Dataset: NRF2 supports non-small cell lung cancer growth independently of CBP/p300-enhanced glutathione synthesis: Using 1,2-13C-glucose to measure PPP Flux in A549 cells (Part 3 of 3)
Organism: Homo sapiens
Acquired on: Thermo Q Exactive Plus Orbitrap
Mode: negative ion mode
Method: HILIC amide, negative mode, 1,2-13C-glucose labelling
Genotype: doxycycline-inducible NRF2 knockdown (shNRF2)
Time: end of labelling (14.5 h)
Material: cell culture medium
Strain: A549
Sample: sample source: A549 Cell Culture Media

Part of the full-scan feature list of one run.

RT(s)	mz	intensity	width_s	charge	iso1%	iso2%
75	60.019	2.1e5	3	-	-	-
75	200.999	1.4e5	2	-	-	-
75	255.121	1.4e5	1	-	-	-
75	168.102	1.4e5	1	-	-	-
75	371.328	1.1e5	1	-	-	-
75	443.958	1.1e5	2	-	-	-
75	195.102	9.8e4	2	-	-	-
75	273.044	8.9e4	1	-	-	-
75	225.113	8.3e4	2	-	-	-
75	215.165	8.2e4	2	-	-	-
75	115.039	1.0e6	2	1	7	6
75	289.102	7.7e5	2	1	17	-
75	101.034	1.8e5	2	-	-	-
75	507.057	1.7e5	2	-	-	-
75	418.069	1.4e5	2	-	-	-
75	213.055	1.3e5	4	-	-	-
75	128.045	1.2e5	3	-	-	-
75	392.230	1.1e5	1	-	-	-
75	223.097	8.9e4	2	-	-	-
75	229.050	8.8e4	1	-	-	-
75	211.097	2.6e5	2	-	-	-
75	255.114	1.9e5	1	-	-	-
75	328.071	1.2e5	6	-	-	-
75	327.087	1.0e5	8	-	-	-
75	187.133	9.3e4	3	-	-	-
75	287.223	8.3e4	1	-	-	-
75	135.044	8.2e4	3	-	-	-
75	285.126	8.2e4	1	-	-	-
76	307.112	7.6e5	5	1	17	-
76	134.046	7.4e5	6	-	-	-
76	330.032	6.3e5	15	1	13	-
76	101.060	6.2e5	8	-	-	-
76	249.100	4.9e5	3	-	-	-
76	99.925	2.9e5	2	-	-	-
76	169.877	2.7e5	7	-	-	-
76	303.013	2.3e5	5	-	-	-
76	383.991	1.8e5	1	-	-	-
76	116.968	1.6e5	3	-	-	-
76	370.108	1.6e5	1	-	-	-
76	425.124	1.4e5	7	-	-	-
76	384.097	1.3e5	1	-	-	-
76	305.010	9.6e4	4	-	-	-
76	115.075	7.6e5	7	1	9	-
76	278.001	2.3e5	15	-	-	-
76	187.060	1.2e5	4	-	-	-
76	185.045	8.5e4	3	-	-	-
76	242.176	1.5e6	2	1	13	-
76	201.025	2.0e5	6	-	-	-
76	342.102	1.2e5	2	-	-	-
76	249.025	2.7e5	20	-	-	-
76	188.971	1.1e5	12	-	-	-
76	305.172	8.2e4	1	-	-	-
77	129.018	6.4e5	2	-	-	-
77	134.035	1.9e5	4	-	-	-
77	154.946	1.7e5	22	-	-	-
77	327.057	1.6e5	11	-	-	-
77	85.028	1.8e5	7	-	-	-
77	173.957	1.4e5	8	-	-	-
77	114.018	1.1e5	2	-	-	-
78	248.847	4.5e5	4	-	-	-
78	196.994	2.7e5	32	-	-	-
78	313.931	4.2e5	48	-	-	-
78	172.957	1.0e6	53	-	-	-
78	173.003	2.1e5	14	-	-	-
78	91.029	6.7e5	11	-	-	-
79	174.954	8.8e4	9	-	-	-
79	249.100	5.2e5	4	-	-	-
79	82.029	2.1e5	15	-	-	-
79	116.968	1.8e5	3	-	-	-
79	209.934	1.2e5	7	-	-	-
80	169.877	2.2e5	2	-	-	-
80	173.045	8.5e4	4	-	-	-
80	134.046	7.8e5	6	-	-	-
80	116.933	2.6e5	17	-	-	-
80	145.050	1.8e5	6	-	-	-
81	248.846	5.8e5	3	-	-	-
81	248.994	1.6e5	8	-	-	-
81	99.925	3.0e5	4	-	-	-
82	332.860	1.1e5	4	-	-	-
82	257.733	1.1e5	4	-	-	-
82	211.786	8.3e4	4	-	-	-
82	121.028	1.2e6	6	-	-	-
82	178.843	5.8e5	4	-	-	-
82	254.882	4.3e5	4	-	-	-
82	252.884	4.3e5	4	-	-	-
82	213.784	1.4e5	5	-	-	-
82	248.998	1.0e5	9	-	-	-
82	259.732	9.8e4	3	-	-	-
82	181.842	9.0e4	3	-	-	-
83	119.016	1.4e6	8	-	-	-
83	249.100	5.7e5	3	-	-	-
83	180.841	5.3e5	4	-	-	-
83	165.894	3.2e5	4	-	-	-
83	149.994	2.2e5	49	-	-	-
83	116.968	1.7e5	3	-	-	-
83	116.923	1.6e5	8	-	-	-
83	330.862	1.0e5	4	-	-	-
83	163.896	4.3e5	4	-	-	-
83	213.825	3.4e5	6	-	-	-
83	211.827	2.6e5	6	-	-	-
83	215.824	2.4e5	6	-	-	-
83	266.741	2.3e5	4	-	-	-
83	348.960	1.1e5	5	-	-	-
83	178.815	9.4e4	2	-	-	-
83	337.236	9.0e4	11	-	-	-
83	296.929	8.7e4	3	-	-	-
83	122.024	8.5e4	21	-	-	-
83	438.795	2.5e5	7	-	-	-
83	346.963	1.2e5	4	-	-	-
84	215.781	8.8e4	3	-	-	-
84	268.740	1.8e5	5	-	-	-
84	116.923	1.5e5	3	-	-	-
84	294.983	1.0e5	9	-	-	-
84	225.186	8.6e4	50	-	-	-
84	248.846	5.7e5	3	-	-	-
84	248.956	3.2e5	67	-	-	-
84	142.019	3.0e5	60	-	-	-
84	99.924	2.5e5	1	-	-	-
85	134.046	7.5e5	7	-	-	-
85	248.987	7.3e5	66	-	-	-
85	62.243	3.1e5	137	-	-	-
85	135.944	2.2e5	13	-	-	-
85	124.000	2.0e5	19	-	-	-
85	350.255	8.3e4	8	-	-	-
85	169.849	8.1e4	4	-	-	-
85	122.032	1.4e5	9	-	-	-
85	266.078	9.2e4	2	-	-	-
85	436.796	4.4e5	7	-	-	-
85	434.797	2.7e5	6	-	-	-
85	174.933	1.2e5	15	-	-	-
86	126.904	1.4e5	2	-	-	-
86	99.925	2.7e5	3	-	-	-
86	169.876	1.3e5	1	-	-	-
86	248.948	1.0e5	7	-	-	-
86	249.100	5.6e5	4	-	-	-
86	116.968	1.6e5	4	-	-	-
86	241.030	8.8e4	4	-	-	-
87	145.086	8.1e4	10	-	-	-
87	100.003	2.4e5	16	-	-	-
87	232.979	1.9e5	23	-	-	-
87	249.002	9.1e4	4	-	-	-
87	112.984	5.9e5	26	-	-	-
88	227.092	1.4e5	5	-	-	-
88	248.846	5.6e5	4	-	-	-
88	339.904	2.6e5	65	-	-	-
88	116.886	1.7e5	3	-	-	-
88	228.160	1.2e5	9	-	-	-
88	127.050	1.0e5	4	-	-	-
88	169.877	2.3e5	3	-	-	-
88	314.930	2.2e5	49	-	-	-
88	112.998	9.1e4	8	-	-	-
89	116.933	2.5e5	10	-	-	-
89	310.902	1.1e5	23	-	-	-
89	292.891	9.5e4	18	-	-	-
89	157.086	2.5e5	26	-	-	-
89	606.851	8.6e4	18	-	-	-
90	249.100	5.7e5	3	-	-	-
90	111.080	1.0e5	8	-	-	-
90	604.852	1.2e5	12	-	-	-
90	183.102	8.5e4	4	-	-	-
90	127.000	9.9e5	6	-	-	-
90	72.992	3.6e5	16	-	-	-
90	60.031	1.3e5	4	-	-	-
90	168.998	2.2e5	5	-	-	-
90	116.923	1.6e5	7	-	-	-
90	339.200	9.0e4	44	-	-	-
90	148.969	8.1e4	8	-	-	-
91	99.924	2.5e5	4	-	-	-
91	248.952	2.0e5	13	-	-	-
91	116.024	1.6e5	8	-	-	-
91	169.877	2.8e5	4	-	-	-
91	116.923	1.7e5	2	-	-	-
91	248.960	7.7e5	140	-	-	-
91	301.052	8.6e4	10	-	-	-
91	248.846	5.6e5	5	-	-	-
91	168.998	2.2e5	3	-	-	-
91	116.886	1.7e5	4	-	-	-
92	99.924	2.7e5	2	-	-	-
92	131.034	8.2e4	4	-	-	-
92	95.979	9.3e4	16	-	-	-
93	155.070	2.8e5	12	-	-	-
93	375.099	9.7e4	6	-	-	-
93	249.096	3.5e5	1	-	-	-
93	248.994	1.6e5	13	-	-	-
94	109.040	3.2e5	28	-	-	-
94	227.165	9.2e4	8	-	-	-
94	248.952	1.4e5	7	-	-	-
94	268.094	8.6e4	3	-	-	-
95	237.952	1.3e5	11	-	-	-
95	249.100	5.4e5	4	-	-	-
95	116.968	1.7e5	4	-	-	-
95	190.883	1.6e5	21	-	-	-
95	137.023	1.3e5	4	-	-	-
95	62.003	1.2e5	4	-	-	-
95	134.046	7.4e5	7	-	-	-
95	169.877	2.4e5	5	-	-	-
95	398.124	8.2e4	34	-	-	-
96	183.006	9.3e4	2	-	-	-
96	434.251	8.4e4	3	-	-	-
96	371.255	1.5e5	8	-	-	-
96	116.923	1.5e5	7	-	-	-
96	274.881	1.3e5	32	-	-	-
96	153.030	1.2e5	2	-	-	-
96	129.018	1.0e5	6	-	-	-
96	248.948	9.3e4	2	-	-	-
97	157.050	1.3e5	7	-	-	-
97	192.883	1.3e5	38	-	-	-
97	249.002	1.0e5	5	-	-	-
97	248.847	5.3e5	8	-	-	-
97	173.118	1.1e5	7	-	-	-
98	91.029	6.5e5	36	-	-	-
98	111.019	2.1e5	4	-	-	-
98	118.029	1.7e5	40	-	-	-
98	61.020	1.3e5	1	-	-	-
98	209.045	2.5e5	6	-	-	-
99	60.019	2.2e5	3	-	-	-
99	118.932	2.1e5	35	-	-	-
99	368.871	1.0e5	8	-	-	-
99	131.070	1.0e5	22	-	-	-
99	89.014	5.5e5	1	-	-	-
99	75.008	1.5e5	11	-	-	-
99	248.944	9.0e4	1	-	-	-
99	134.046	6.3e5	2	-	-	-
99	89.023	1.6e5	9	-	-	-
99	248.994	1.5e5	1	-	-	-
100	175.107	1.7e5	5	-	-	-
100	248.948	8.9e4	2	-	-	-
100	248.963	7.0e5	68	-	-	-
100	92.024	9.2e4	1	-	-	-
100	99.925	2.5e5	7	-	-	-
100	132.037	2.3e5	14	-	-	-
100	257.239	8.9e4	3	-	-	-
101	97.040	1.0e5	12	-	-	-
101	180.839	8.5e4	4	-	-	-
102	89.014	1.1e6	3	-	-	-
102	169.877	2.6e5	7	-	-	-
102	125.899	8.3e4	3	-	-	-
102	116.933	2.2e5	8	-	-	-
102	214.144	1.5e5	6	-	-	-
102	263.984	9.1e4	8	-	-	-
102	297.244	8.7e4	5	-	-	-
102	249.100	5.6e5	8	-	-	-
102	99.925	2.3e5	3	-	-	-
102	116.923	1.5e5	7	-	-	-
102	60.031	1.5e5	5	-	-	-
102	61.019	1.4e5	5	-	-	-
102	174.996	1.3e5	6	-	-	-
102	62.003	1.2e5	5	-	-	-
102	61.985	8.9e4	10	-	-	-
102	203.026	8.6e4	5	-	-	-
103	116.968	1.6e5	8	-	-	-
103	298.060	8.9e4	8	-	-	-
103	88.011	2.5e5	10	-	-	-
103	60.019	2.0e5	1	-	-	-
103	155.107	9.1e4	9	-	-	-
103	185.081	9.1e4	8	-	-	-
103	172.021	1.5e5	7	-	-	-
103	128.034	1.3e5	2	-	-	-
103	61.020	1.2e5	1	-	-	-
104	248.846	5.3e5	5	-	-	-
104	101.023	6.3e5	6	-	-	-
104	116.923	1.4e5	4	-	-	-
104	241.108	8.9e4	8	-	-	-
104	150.048	1.3e5	14	-	-	-
105	134.046	6.6e5	5	-	-	-
105	215.023	2.5e5	15	-	-	-
105	99.924	2.4e5	1	-	-	-
105	279.160	2.3e5	6	-	-	-
105	126.904	1.9e5	40	-	-	-
105	86.032	9.8e4	3	-	-	-
105	192.066	5.9e5	7	1	15	-
105	143.020	8.8e4	10	-	-	-
105	99.924	2.2e5	1	-	-	-
105	179.046	1.9e5	17	-	-	-
106	217.020	1.0e5	12	-	-	-
106	94.980	1.2e6	6	-	-	-
106	60.017	3.4e5	2	-	-	-
107	134.046	6.4e5	7	-	-	-
107	168.066	1.1e5	13	-	-	-
107	248.944	8.6e4	3	-	-	-
107	118.932	1.9e5	2	-	-	-
107	116.923	1.4e5	4	-	-	-
107	298.060	8.1e4	18	-	-	-
107	249.100	5.5e5	3	-	-	-
107	99.924	2.3e5	2	-	-	-
107	60.031	1.4e5	3	-	-	-
107	257.054	1.2e5	9	-	-	-
107	262.989	8.6e4	11	-	-	-
107	116.968	1.6e5	3	-	-	-
108	176.038	1.5e5	6	-	-	-
108	116.923	1.5e5	5	-	-	-
108	292.946	1.4e5	20	-	-	-
108	87.044	4.1e5	14	-	-	-
108	125.042	1.6e5	38	-	-	-
108	248.952	1.5e5	13	-	-	-
108	114.027	4.0e5	16	-	-	-
109	350.861	2.1e5	34	-	-	-
109	137.009	1.0e5	33	-	-	-
110	248.990	2.9e5	26	-	-	-
110	116.933	2.5e5	14	-	-	-
110	239.068	8.8e4	15	-	-	-
110	383.881	6.8e5	39	-	-	-
110	248.847	5.4e5	6	-	-	-
110	169.877	2.6e5	8	-	-	-
110	116.923	1.5e5	5	-	-	-
110	146.907	1.5e5	4	-	-	-
110	92.024	1.0e5	14	-	-	-
111	89.023	3.0e5	13	-	-	-
111	106.040	2.1e5	14	-	-	-
111	137.986	9.2e4	4	-	-	-
111	100.003	1.1e5	10	-	-	-
111	159.102	9.6e4	8	-	-	-
111	126.055	8.0e4	2	-	-	-
111	99.925	2.4e5	4	-	-	-
111	242.043	1.3e5	6	-	-	-
112	116.969	1.5e5	2	-	-	-
112	392.847	2.0e5	21	-	-	-
112	85.003	1.1e5	8	-	-	-
113	116.887	1.5e5	2	-	-	-
113	122.975	9.3e4	8	-	-	-
113	134.046	7.0e5	4	-	-	-
113	116.923	1.5e5	3	-	-	-
113	261.134	1.0e5	3	-	-	-
113	131.060	9.4e4	7	-	-	-
113	292.891	9.1e4	6	-	-	-
113	239.138	8.4e4	8	-	-	-
113	169.877	2.4e5	2	-	-	-
113	85.028	1.8e5	6	-	-	-
113	211.097	9.4e4	8	-	-	-
113	113.023	8.6e4	12	-	-	-
113	178.050	1.7e5	6	-	-	-
113	298.156	1.3e5	3	-	-	-
114	249.100	5.2e5	5	-	-	-
114	129.990	8.8e4	6	-	-	-
114	238.135	4.1e5	9	-	-	-
114	116.968	1.6e5	3	-	-	-
114	99.044	1.4e5	3	-	-	-
115	115.920	2.5e5	19	-	-	-
115	174.104	1.4e5	9	-	-	-
115	249.002	8.0e4	2	-	-	-
115	272.883	1.2e6	49	-	-	-
115	118.926	7.6e5	17	-	-	-
115	99.925	3.2e5	4	-	-	-
115	290.894	1.2e5	11	-	-	-
115	127.000	1.0e6	25	-	-	-
115	248.846	5.2e5	4	-	-	-
115	116.923	1.9e5	3	-	-	-
115	61.019	1.5e5	2	-	-	-
115	201.905	1.4e5	8	-	-	-
115	294.831	9.0e4	2	-	-	-
115	116.886	2.0e5	3	-	-	-
115	216.853	1.3e5	6	-	-	-
116	270.889	1.1e5	2	-	-	-
116	179.037	1.0e6	110	-	-	-
116	273.883	2.9e5	49	-	-	-
116	60.019	2.0e5	1	-	-	-
116	116.923	1.8e5	5	-	-	-
116	264.945	1.5e5	4	-	-	-
117	112.984	6.8e5	23	-	-	-
117	116.968	1.7e5	3	-	-	-
117	144.922	1.3e5	17	-	-	-
117	137.023	1.0e5	7	-	-	-
117	62.003	9.7e4	4	-	-	-
117	134.046	6.5e5	3	-	-	-
117	249.100	5.3e5	4	-	-	-
117	60.031	1.4e5	4	-	-	-
118	337.906	5.2e5	66	-	-	-
118	248.952	1.6e5	3	-	-	-
118	142.974	1.6e5	20	-	-	-
118	248.998	1.1e5	12	-	-	-
119	248.948	8.2e4	2	-	-	-
119	98.024	9.7e5	7	-	-	-
119	248.846	5.2e5	4	-	-	-
119	233.924	8.0e4	48	-	-	-
119	91.029	8.0e5	54	-	-	-
119	130.991	7.7e5	51	-	-	-
119	124.000	2.3e5	17	-	-	-
120	116.933	2.6e5	8	-	-	-
120	99.925	2.6e5	8	-	-	-
120	256.961	2.1e5	9	-	-	-
120	232.925	3.5e5	49	-	-	-
120	142.019	3.2e5	7	-	-	-
120	171.065	1.2e5	13	-	-	-
120	258.047	1.0e5	15	-	-	-
120	99.027	1.0e5	6	-	-	-
120	135.970	9.7e5	5	-	-	-
120	156.990	9.6e5	118	-	-	-
120	134.046	6.3e5	1	-	-	-
120	117.055	3.0e5	6	1	8	-
120	266.078	1.0e5	10	-	-	-
121	116.968	1.4e5	4	-	-	-
121	62.003	1.1e5	4	-	-	-
121	379.252	1.0e5	22	-	-	-
121	61.985	9.4e4	7	-	-	-
121	249.100	5.3e5	4	-	-	-
121	87.044	2.2e5	17	-	-	-
121	166.017	1.3e5	6	-	-	-
121	120.015	9.5e4	7	-	-	-
121	223.020	1.5e5	8	-	-	-
121	100.030	9.6e4	8	-	-	-
